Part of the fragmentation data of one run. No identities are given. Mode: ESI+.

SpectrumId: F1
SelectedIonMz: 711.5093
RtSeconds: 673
M/Z|Relative
334.1979|8.0
350.2287|3.9
352.2089|100.0
353.2119|20.6
354.2238|12.1
364.2438|8.3
382.2559|45.2
383.2592|6.2

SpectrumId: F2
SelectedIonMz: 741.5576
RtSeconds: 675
M/Z|Relative
364.2463|13.3
365.2491|3.2
380.2419|54.5
381.2452|13.5
382.2557|100.0
383.2587|18.9
384.2605|3.4

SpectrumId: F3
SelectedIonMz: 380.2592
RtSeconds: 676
M/Z|Relative
106.0500|5.1
123.0915|4.2
142.0470|40.9
149.1102|5.8
186.0887|4.1
234.1071|4.6
240.1272|3.4
247.2131|13.8
261.1759|3.1
275.2121|100.0
276.2112|18.9
279.1909|18.4
280.1940|7.9
281.2070|4.8
291.1652|5.2
293.2204|5.4
318.2011|3.1
318.2402|92.7
319.2424|11.3
320.2534|12.9
334.2411|3.0
336.2233|15.3
346.2299|3.2
362.2316|37.6
364.2477|36.2
365.2445|8.5

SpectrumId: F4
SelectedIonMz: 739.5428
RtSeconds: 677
M/Z|Relative
318.2399|4.8
362.2275|3.7
364.2437|3.2
380.2396|100.0
381.2422|21.6
382.2548|30.1
383.2582|5.0

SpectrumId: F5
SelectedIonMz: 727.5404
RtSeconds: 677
M/Z|Relative
142.0472|4.3
318.2390|5.6
350.2252|7.3
364.2431|5.2
366.2215|8.3
367.2244|3.0
368.2395|32.4
369.2418|9.4
380.2395|100.0
381.2412|25.6
382.2542|53.6
383.2586|11.3

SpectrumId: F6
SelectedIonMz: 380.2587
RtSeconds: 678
M/Z|Relative
106.0497|5.7
142.0469|43.2
163.1227|3.1
164.1266|3.0
247.2177|18.7
251.1375|3.9
260.1974|9.0
261.1796|7.4
275.2116|100.0
276.2123|12.4
279.1935|29.7
280.1910|3.3
291.1617|4.6
293.2218|7.5
318.2415|97.6
319.2455|18.6
320.2589|8.5
321.2465|4.2
334.2234|3.4
334.2545|3.7
336.2236|15.7
344.2141|4.9
362.2300|37.1
363.2388|7.9
364.2429|23.0
365.2455|6.0

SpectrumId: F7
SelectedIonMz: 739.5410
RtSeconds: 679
M/Z|Relative
318.2410|5.2
380.2402|100.0
381.2435|21.3
382.2544|21.4

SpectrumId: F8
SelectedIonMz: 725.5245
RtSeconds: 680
M/Z|Relative
142.0476|3.2
318.2395|5.3
348.2120|3.4
350.2307|5.2
362.2312|3.3
366.2255|64.0
367.2294|13.0
368.2409|25.1
369.2435|4.7
380.2415|100.0
381.2439|21.9
382.2552|46.8
383.2604|6.6

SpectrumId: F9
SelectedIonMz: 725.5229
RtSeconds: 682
M/Z|Relative
318.2406|3.4
348.2138|6.1
366.2250|100.0
367.2288|22.4
368.2397|19.7
380.2408|60.6
381.2424|13.9
382.2563|41.4
383.2610|8.4

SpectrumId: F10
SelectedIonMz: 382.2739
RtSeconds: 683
M/Z|Relative
95.0865|6.9
112.0738|14.1
135.0571|6.2
136.1048|6.9
139.0895|6.5
142.0469|55.0
163.1157|8.9
167.1097|6.7
175.1426|6.1
195.0964|6.9
207.1203|6.3
208.1320|8.9
234.1163|20.5
236.1230|7.7
247.2227|10.9
265.1499|8.6
275.2109|100.0
275.3012|7.0
276.2089|12.8
279.1856|10.4
291.1667|24.7
292.1855|6.4
293.1808|11.9
318.2412|41.9
319.2448|7.8
320.2550|38.3
335.9951|6.4
336.2240|16.4
337.2315|7.9
338.2419|7.9
347.2634|8.6
362.2308|13.9
363.2310|14.3
364.2442|27.0
365.2474|8.5
380.2428|83.5

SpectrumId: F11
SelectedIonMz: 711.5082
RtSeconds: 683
M/Z|Relative
348.2135|6.7
366.2242|100.0
367.2280|21.1
368.2381|19.8

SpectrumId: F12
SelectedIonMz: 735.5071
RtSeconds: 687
M/Z|Relative
318.2421|6.7
330.2400|5.2
362.2267|4.1
366.2267|15.0
374.2301|3.1
378.2258|24.6
379.2251|4.0
380.2406|100.0
381.2411|12.5
382.2542|10.9
388.2097|6.2
390.2233|4.9
392.2409|51.8
393.2429|10.5
394.2545|5.4

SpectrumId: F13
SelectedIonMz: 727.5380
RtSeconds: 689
M/Z|Relative
120.0658|4.6
142.0498|4.0
318.2408|4.0
320.2603|5.0
350.2263|3.4
354.2686|3.4
364.2481|3.3
366.2253|52.1
367.2275|9.8
368.2402|45.9
369.2441|9.3
370.2567|3.7
378.2257|5.1
380.2407|59.3
381.2444|16.8
382.2565|100.0
383.2603|25.9
384.2640|3.9
394.2613|3.1

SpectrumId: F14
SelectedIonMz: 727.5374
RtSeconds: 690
M/Z|Relative
142.0456|3.6
162.0739|6.2
320.2559|3.4
364.2501|5.6
366.2272|65.5
367.2280|14.6
368.2406|52.8
369.2464|8.8
378.2282|13.5
379.2271|7.7
380.2410|46.2
381.2426|16.5
382.2139|8.7
382.2567|100.0
383.2594|29.8

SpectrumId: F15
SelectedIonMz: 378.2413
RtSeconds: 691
M/Z|Relative
109.0310|14.7
114.0979|19.8
128.0339|25.0
128.1036|24.0
133.1042|22.9
135.0961|16.6
137.1036|13.1
142.0512|15.0
150.0379|14.1
150.0978|13.3
176.0617|15.0
196.1655|13.1
206.0842|15.9
233.1248|14.8
234.1135|15.1
247.2172|26.6
262.2421|13.5
263.1416|15.6
263.1828|14.1
273.1795|21.7
275.2216|13.3
287.2261|13.1
289.2305|31.4
290.2213|19.9
291.1941|74.7
316.2210|21.0
318.1471|15.3
318.2451|56.2
333.1250|16.5
336.2310|49.5
360.2109|100.0
361.2201|14.0
362.2185|21.5
362.2595|15.3
363.0208|15.0
376.1000|16.0

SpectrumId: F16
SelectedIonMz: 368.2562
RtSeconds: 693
M/Z|Relative
95.0858|4.6
102.0563|3.6
110.0241|4.2
119.0865|3.9
121.0621|3.7
121.0932|4.2
128.0300|22.4
128.1113|4.4
142.0462|9.8
147.0895|3.6
151.1163|4.3
157.1344|3.7
167.0523|3.8
173.1322|4.0
176.0167|4.0
181.0518|4.4
195.0712|3.7
199.1662|4.0
241.0743|3.7
257.0627|4.6
261.1830|17.5
262.1839|6.5
265.1795|10.1
271.1936|5.3
279.1956|10.5
280.1980|5.4
281.2064|6.1
285.0242|3.6
304.2280|8.5
306.2304|5.4
307.2401|5.2
348.2101|41.3
349.2244|11.7
350.2299|29.2
351.2223|4.7
366.2235|100.0

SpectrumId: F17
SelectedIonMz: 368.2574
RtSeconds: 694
M/Z|Relative
107.0887|8.0
110.0283|8.5
111.1186|7.1
128.0334|48.3
131.0033|6.3
142.0440|12.1
168.1088|8.3
178.1093|6.9
181.0441|8.9
188.0849|9.7
190.1421|8.3
211.0216|9.5
211.1013|6.2
260.1292|6.2
260.1912|6.5
261.0169|6.9
261.1842|18.3
263.1954|8.9
265.1742|8.4
279.1944|24.3
281.2076|11.3
285.0246|6.4
288.1779|6.7
288.2524|6.6
299.1529|8.0
304.2121|10.3
305.1614|8.1
306.1467|9.7
306.2393|8.9
320.2196|8.0
325.2075|6.9
348.2217|44.3
349.2112|17.8
350.2304|61.6
351.2404|13.2
366.2265|100.0

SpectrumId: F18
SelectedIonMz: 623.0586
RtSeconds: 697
M/Z|Relative
269.9374|7.6
287.9439|4.8
289.9431|4.4
290.9258|5.3
291.9376|3.9
329.9573|9.5
331.9529|13.2
333.9501|6.8
349.9615|4.6
351.9599|11.1
353.9623|4.4
354.9402|3.9
371.9671|3.9
373.9675|4.2
393.9695|22.2
395.9677|3.8
413.9786|17.1
414.9666|4.4
415.9733|15.7
455.9849|15.5
457.9844|7.9
475.9937|23.8
476.9971|4.1
477.9880|44.2
478.9836|4.8
540.0062|100.0
541.0007|11.7
558.0153|32.2
559.0187|5.4

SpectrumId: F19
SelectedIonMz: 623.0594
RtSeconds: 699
M/Z|Relative
168.0013|4.3
269.9375|4.6
287.9502|6.0
289.9517|6.4
331.9551|12.5
333.9540|5.4
334.9390|4.5
351.9576|8.9
352.9420|4.4
353.9547|4.8
373.9662|4.5
393.9707|23.6
394.9726|4.1
395.9686|4.0
413.9794|12.2
415.9706|12.9
455.9890|18.6
457.9837|6.9
475.9945|19.9
477.9879|33.5
478.9869|4.6
540.0066|100.0
541.0106|11.3
558.0203|32.9
559.0129|4.2

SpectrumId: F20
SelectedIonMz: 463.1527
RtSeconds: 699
M/Z|Relative
95.0851|8.2
106.0451|6.2
166.0477|4.3
167.0522|10.5
169.0399|4.1
203.0366|4.1
207.0305|14.0
209.1969|4.4
211.0314|7.9
212.0228|8.0
223.0652|61.0
224.0617|7.1
225.0434|86.8
226.0424|17.5
227.0219|24.3
243.1409|4.8
265.0022|4.1
266.9995|8.3
268.9912|4.8
281.0495|35.1
282.0493|8.7
283.0255|14.3
284.0378|5.1
285.0175|11.8
299.0640|100.0
300.0646|28.9
301.0617|21.5
329.1852|4.9
347.2680|4.9
355.0676|10.6
356.0711|5.4
359.0321|8.0
373.0786|4.9
405.2214|5.5
418.1997|5.5
460.3580|4.4

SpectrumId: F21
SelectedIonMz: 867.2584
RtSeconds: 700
M/Z|Relative
103.0784|13.4
107.0273|7.1
109.1007|6.5
147.1003|14.7
184.0759|6.5
201.0755|7.5
205.1225|8.8
214.1288|6.5
243.1113|7.0
281.9785|6.2
298.1124|7.0
301.1653|6.8
317.1240|6.4
329.1566|6.6
345.0950|7.4
354.2204|14.6
368.2403|9.5
404.3550|7.4
414.1220|6.7
434.2388|6.6
454.2771|6.6
508.1840|7.8
534.2398|11.5
550.1318|7.4
554.0109|100.0
555.0261|8.3
555.9995|11.0
559.2722|7.0
559.5306|8.0
581.1180|6.6
601.2668|6.8
614.9526|6.8
642.0468|10.3
674.3013|9.4
863.4207|8.8
864.5697|7.0

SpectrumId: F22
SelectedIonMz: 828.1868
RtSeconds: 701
M/Z|Relative
141.0557|41.5
170.0909|52.1
173.0878|52.6
177.1354|42.9
177.1634|42.4
185.0794|55.3
202.0807|47.5
208.9837|47.9
213.1096|100.0
217.1140|47.9
233.1083|45.2
237.0019|54.4
246.2297|54.4
265.2321|60.4
274.1356|45.2
330.1926|99.1
333.0721|58.5
337.0451|48.4
338.1280|45.6
348.2385|42.9
368.3129|43.8
390.2164|71.0
468.1705|45.2
486.1476|47.9
493.1283|44.7
494.9657|59.4
495.1488|44.7
554.0194|64.1
555.0136|89.0
587.5500|55.8
638.2275|43.8
746.9963|47.9
825.3346|54.4
826.1736|51.2
826.3467|56.2
826.5986|43.3

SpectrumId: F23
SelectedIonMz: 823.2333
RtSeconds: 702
M/Z|Relative
103.0747|9.1
111.0799|14.3
131.0317|9.1
133.0874|8.9
169.0479|6.6
178.9658|13.4
231.1238|6.6
232.0990|6.4
258.9845|11.9
280.0826|8.8
350.2403|6.9
354.2242|9.9
368.2487|13.0
376.2062|8.0
387.2296|6.6
388.1191|7.4
414.1379|8.0
438.2290|9.2
438.2939|9.1
448.3256|8.7
462.1109|6.5
469.2880|6.8
481.1789|6.8
481.2313|7.6
491.1853|8.0
491.3745|10.7
548.2874|6.8
554.0071|100.0
555.0041|11.9
608.3460|7.2
634.1876|7.4
642.0709|6.6
757.4540|7.2
819.4163|13.9
821.4431|14.2
821.7148|6.9

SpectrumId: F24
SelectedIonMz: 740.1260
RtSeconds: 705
M/Z|Relative
106.0495|18.2
141.0529|61.9
143.0713|19.4
151.1459|20.3
169.1334|20.3
185.0774|80.5
202.0846|20.1
208.1352|17.5
242.1345|100.0
251.1259|22.5
265.1808|17.5
325.1607|17.5
354.2290|46.3
380.2468|19.7
383.2481|17.3
390.2334|25.2
390.2593|37.4
394.2575|34.1
395.1565|24.0
396.2409|24.9
408.2664|61.8
409.2765|21.6
410.1003|22.1
410.2951|23.7
438.3058|19.4
447.0830|17.8
479.1158|17.5
554.0139|24.7
556.0082|20.9
569.4686|17.5
603.1630|18.4
612.9763|19.4
737.3414|27.1
737.4897|22.8
738.4554|19.2
738.5334|34.7

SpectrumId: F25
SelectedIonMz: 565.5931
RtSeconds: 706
M/Z|Relative
128.0711|3.6
134.0071|3.3
144.0446|7.1
144.0844|4.3
236.1726|3.5
237.0017|7.0
238.1293|3.6
240.1729|3.9
249.1231|4.0
258.9919|4.1
263.2034|4.1
264.0048|3.6
281.2177|3.8
281.2904|15.0
282.2784|85.7
283.2774|21.4
284.1030|3.5
286.0812|3.8
294.1836|3.6
299.3072|14.1
300.3079|4.3
309.3274|9.7
310.2594|3.7
310.3121|100.0
311.3167|26.5
322.3129|9.2
323.3192|4.3
326.0569|5.0
327.3235|10.5
346.1983|5.5
376.2028|22.8
419.3116|3.8
477.2297|4.9
562.3873|5.3
563.3407|5.9
563.3729|5.2

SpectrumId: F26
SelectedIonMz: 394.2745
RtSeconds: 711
M/Z|Relative
95.0871|24.2
108.0892|25.9
110.0658|20.7
116.9794|21.2
120.0788|40.2
136.0340|23.8
140.0703|21.2
142.0475|60.7
150.0546|19.7
170.0398|71.3
222.1669|23.1
228.1202|29.4
248.1434|18.6
249.0470|17.9
262.2413|22.0
274.2144|62.9
280.0232|18.4
289.2273|78.0
293.2046|44.5
295.2266|30.5
320.1771|26.6
330.2390|27.0
332.2014|30.5
332.2546|100.0
333.2643|32.4
336.2319|30.0
337.1746|19.0
337.6508|22.5
349.2365|23.3
350.2291|21.6
351.2371|18.4
375.2547|20.3
376.2461|99.8
377.2442|63.5
378.2491|28.3
392.2308|47.3

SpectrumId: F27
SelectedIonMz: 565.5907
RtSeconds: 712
M/Z|Relative
102.0902|3.9
128.1071|3.3
135.1166|4.0
202.1310|3.4
213.0890|3.1
233.1146|3.0
242.2345|3.4
281.2922|23.9
282.2794|100.0
283.2874|12.6
284.2953|6.5
299.3052|20.6
309.3248|18.5
310.3097|86.5
311.3104|27.9
311.9550|3.5
312.3182|9.2
322.9436|3.3
327.3335|27.9
328.3383|10.5
354.2110|3.1
375.2030|4.6
380.2527|3.0
382.1270|4.2
392.0446|3.8
477.2101|5.1
505.3099|4.0
511.1546|3.6
563.2562|3.2
563.3629|3.2
563.4069|5.0

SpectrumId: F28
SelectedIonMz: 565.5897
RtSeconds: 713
M/Z|Relative
277.1712|3.1
281.2959|14.1
282.1309|3.1
282.2802|100.0
283.2819|13.9
299.3026|14.7
309.3229|7.7
310.3122|60.5
311.3113|14.7
312.3263|5.2
327.3378|18.3
328.3363|3.3
477.2210|4.0
562.3912|3.5
563.3983|3.5

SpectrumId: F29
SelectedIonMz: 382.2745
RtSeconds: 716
M/Z|Relative
112.0785|10.9
112.1205|13.1
126.0982|12.6
142.0502|18.7
151.0326|8.7
151.1087|11.1
175.0915|8.7
181.0772|8.2
193.9876|8.2
206.1230|25.0
208.0989|9.3
211.1393|10.5
225.1678|16.0
234.0206|10.1
234.1131|100.0
235.1059|10.4
236.1301|14.9
237.1152|16.0
263.1371|12.2
275.2101|12.9
280.1556|11.1
281.1758|11.4
291.1753|90.9
306.1717|8.4
315.2035|11.0
320.2561|29.1
321.1987|9.4
322.2072|10.2
332.2242|10.4
334.2235|8.6
336.2309|47.4
337.2299|24.1
338.2223|8.6
362.1783|9.0
364.2535|28.0
380.2427|14.0

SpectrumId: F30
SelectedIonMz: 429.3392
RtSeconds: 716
M/Z|Relative
95.0875|78.8
101.0747|35.3
116.0705|37.9
123.1140|41.6
132.9868|33.1
148.1087|42.4
159.0807|30.9
167.0680|48.3
182.0802|32.3
182.1298|32.0
184.9835|31.2
193.0788|34.6
193.1343|31.2
195.1078|35.3
211.0591|32.7
232.0400|43.5
236.9957|100.0
238.0080|33.4
238.0975|35.7
249.1606|32.3
251.0630|32.7
256.0685|46.8
268.1578|47.2
280.1429|53.9
289.2432|33.8
291.1287|31.6
298.1487|51.7
310.2370|32.7
342.0248|35.3
351.1649|33.4
369.1496|34.9
382.2697|35.3
384.2188|59.8
386.2276|42.8
387.2037|34.6
413.2738|32.3

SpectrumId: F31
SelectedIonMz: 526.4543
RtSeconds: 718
M/Z|Relative
109.0602|7.0
117.0852|9.4
123.0787|8.4
132.1020|7.6
132.9885|9.3
134.9051|8.2
143.0672|7.4
145.0787|8.2
154.9701|15.8
157.1265|9.5
194.9612|8.4
195.1120|7.9
227.1566|8.7
236.9944|11.8
244.1135|7.4
247.0707|9.6
254.1178|7.4
255.9548|11.0
265.1060|13.0
268.9852|7.8
271.3155|7.7
283.1800|12.9
283.2973|7.9
315.9364|7.2
333.7389|9.0
349.1259|7.8
350.1552|7.3
378.1210|8.1
381.1383|11.0
381.2912|12.6
407.1164|9.0
427.3167|8.1
458.3412|8.0
522.6019|8.1
523.5995|100.0
524.6063|31.8

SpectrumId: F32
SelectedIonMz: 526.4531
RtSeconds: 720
M/Z|Relative
113.0448|6.4
121.1092|8.7
128.0503|6.6
128.0751|9.3
130.0950|6.2
132.9862|7.3
133.0852|20.9
154.9704|8.3
170.0427|6.1
171.0241|6.4
171.0686|6.7
177.1128|8.1
179.0970|9.0
182.1420|6.2
211.1404|8.1
217.0825|9.3
221.1154|10.4
239.1433|5.9
241.2261|6.0
244.1424|5.9
249.1100|6.9
252.9164|8.1
265.1487|7.0
283.1731|7.6
297.1445|6.6
312.0707|7.3
314.0817|6.4
327.2045|30.6
332.1523|6.4
402.2350|6.5
445.3178|7.8
446.1423|6.4
523.3090|9.7
523.4056|6.7
523.5991|100.0
524.5997|21.1

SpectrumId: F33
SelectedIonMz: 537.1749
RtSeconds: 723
M/Z|Relative
109.0961|6.1
123.1182|6.7
133.9869|7.0
136.0705|14.7
147.0645|10.7
167.0590|12.6
185.0470|7.7
223.0623|13.1
225.0437|21.1
226.0424|7.8
227.0324|7.9
266.9858|5.8
268.9702|7.0
281.0479|6.0
281.3041|7.8
282.2791|100.0
283.0315|8.7
283.2802|16.7
285.0075|11.8
285.0445|8.1
299.0609|51.4
299.3018|18.2
301.0394|9.0
303.0116|11.5
347.2987|5.8
355.0685|42.4
356.0629|9.6
371.1037|7.1
372.0985|8.7
374.0772|7.3
380.1602|5.8
407.1541|7.0
461.3002|9.0
462.2777|8.1
463.2729|9.0
486.3199|6.2

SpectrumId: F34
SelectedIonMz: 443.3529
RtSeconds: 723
M/Z|Relative
117.0675|14.5
123.0412|17.1
132.9873|19.2
154.9640|14.7
158.0588|17.8
168.1127|17.1
170.0533|14.0
181.0458|15.1
203.1523|13.0
207.1624|15.2
209.0757|17.1
211.1712|15.2
214.1026|13.5
237.2182|14.7
238.9519|14.9
251.1249|24.4
255.1138|20.4
255.1729|20.2
258.1241|13.8
269.1160|15.2
273.1149|17.0
281.0171|13.3
286.1806|17.3
300.1529|15.7
329.1906|19.0
333.1902|14.4
341.2552|14.0
346.1862|14.5
383.2366|14.4
384.2549|14.5
386.2449|13.0
387.1210|13.7
399.2216|20.9
402.1958|19.7
427.1757|15.6
441.3155|100.0

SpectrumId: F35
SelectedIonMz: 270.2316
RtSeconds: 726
M/Z|Relative
97.0621|6.6
98.0604|15.5
108.0795|7.4
112.0740|17.7
123.0795|6.3
123.1001|6.4
124.1137|8.2
126.0884|6.7
128.0719|6.5
131.0883|8.8
135.0723|5.8
140.1050|10.1
160.0503|5.2
160.1068|5.4
163.0455|4.9
163.1166|5.5
167.1153|16.9
168.1009|35.3
169.0904|16.2
179.1122|5.0
187.0507|5.9
188.0924|6.0
194.1074|5.7
195.0598|6.3
207.0600|4.7
207.1459|13.9
208.1540|11.7
224.0224|4.8
224.1277|8.4
224.1596|8.0
225.1585|100.0
226.1415|26.7
227.1419|9.0
227.1749|5.3
229.0020|4.9
230.1487|8.4

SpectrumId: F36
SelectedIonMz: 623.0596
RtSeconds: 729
M/Z|Relative
269.9364|5.9
288.9316|5.3
289.9458|9.5
291.9395|5.2
309.9524|4.8
329.9561|4.8
331.9558|14.5
351.9594|8.7
373.9631|4.9
393.9723|22.8
395.9657|4.6
413.9734|12.9
415.9690|16.2
416.9637|5.8
455.9848|17.6
457.9760|5.5
475.9920|20.1
477.9897|36.7
478.9812|7.9
540.0054|100.0
541.0058|12.6
558.0144|28.2
559.0239|4.1
619.4371|8.7
620.4498|5.1

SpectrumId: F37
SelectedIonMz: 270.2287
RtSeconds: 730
M/Z|Relative
98.0645|5.1
109.1004|3.1
112.0776|12.0
122.0858|4.8
127.0885|3.0
140.1029|10.3
140.1692|5.4
149.0665|4.3
151.0814|3.1
163.0085|3.9
167.1170|8.7
168.1022|24.6
179.1220|4.0
183.1161|4.6
188.1055|4.0
192.0080|3.7
207.1476|9.9
211.1132|4.3
224.0924|4.7
224.1292|4.8
224.9209|3.1
225.1589|100.0
226.1004|4.1
226.1644|15.9
254.2451|3.0

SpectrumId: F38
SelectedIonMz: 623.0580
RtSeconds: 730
M/Z|Relative
125.9927|4.7
204.9712|4.2
269.9387|7.2
287.9485|10.3
289.9464|7.3
291.9340|4.5
331.9524|22.1
333.9521|5.8
351.9638|14.4
352.9445|4.4
353.9599|8.1
371.9711|5.0
373.9662|5.8
393.9709|30.2
411.9893|4.2
413.9782|13.3
415.9716|19.5
455.9874|21.9
457.9908|4.7
475.9911|32.5
477.9900|43.3
478.9868|5.2
540.0076|100.0
541.0089|15.3
558.0154|46.5
559.0159|5.3
619.4468|9.7
620.4486|12.4
621.4109|4.9

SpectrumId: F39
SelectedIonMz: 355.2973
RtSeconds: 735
M/Z|Relative
147.0868|46.5
156.0837|49.0
157.0490|46.0
160.0966|51.5
161.0823|41.4
163.0735|37.4
165.1821|53.5
173.0991|58.1
175.0865|100.0
180.0872|45.5
184.0425|54.1
193.1529|50.0
195.0903|49.5
207.1010|44.5
215.1122|43.5
223.0930|39.9
243.2279|55.6
244.7513|52.0
247.1470|47.5
258.0913|46.0
263.1335|60.1
266.1384|42.4
274.1222|40.9
284.0207|38.9
293.1828|43.5
294.1779|49.0
308.1271|50.0
309.1882|47.5
310.1192|43.9
311.2027|41.9
315.1978|39.4
319.2909|41.9
336.3268|40.4
353.1938|57.6
353.2298|37.4
353.2790|44.5

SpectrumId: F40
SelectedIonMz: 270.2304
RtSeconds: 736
M/Z|Relative
109.0736|5.6
122.1070|4.1
123.0073|6.1
126.0949|11.0
140.1075|13.6
144.0793|5.5
148.0865|6.6
167.0735|7.1
167.1182|16.6
168.1006|42.2
169.0874|8.7
169.1244|4.2
179.1144|3.7
182.0423|4.5
182.0850|7.3
183.1454|4.5
196.1348|8.5
197.1391|4.4
200.1449|3.7
207.1484|27.8
208.1497|4.7
210.1234|3.7
224.1316|9.7
224.2094|4.4
225.1283|11.6
225.1561|100.0
226.1400|16.5
226.1601|17.7
227.1682|5.0
230.1346|6.1
231.1878|3.9
257.1228|4.7

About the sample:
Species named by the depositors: Colostethus panamansis
MS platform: maXis
Extract: ethyl acetate
Setting: ventral skin
Medium: R2A broth
Dataset: 3D molecular cartography of the Panamanian rocket frog Colostethus panamansis (Dendrobatidae)
Keywords: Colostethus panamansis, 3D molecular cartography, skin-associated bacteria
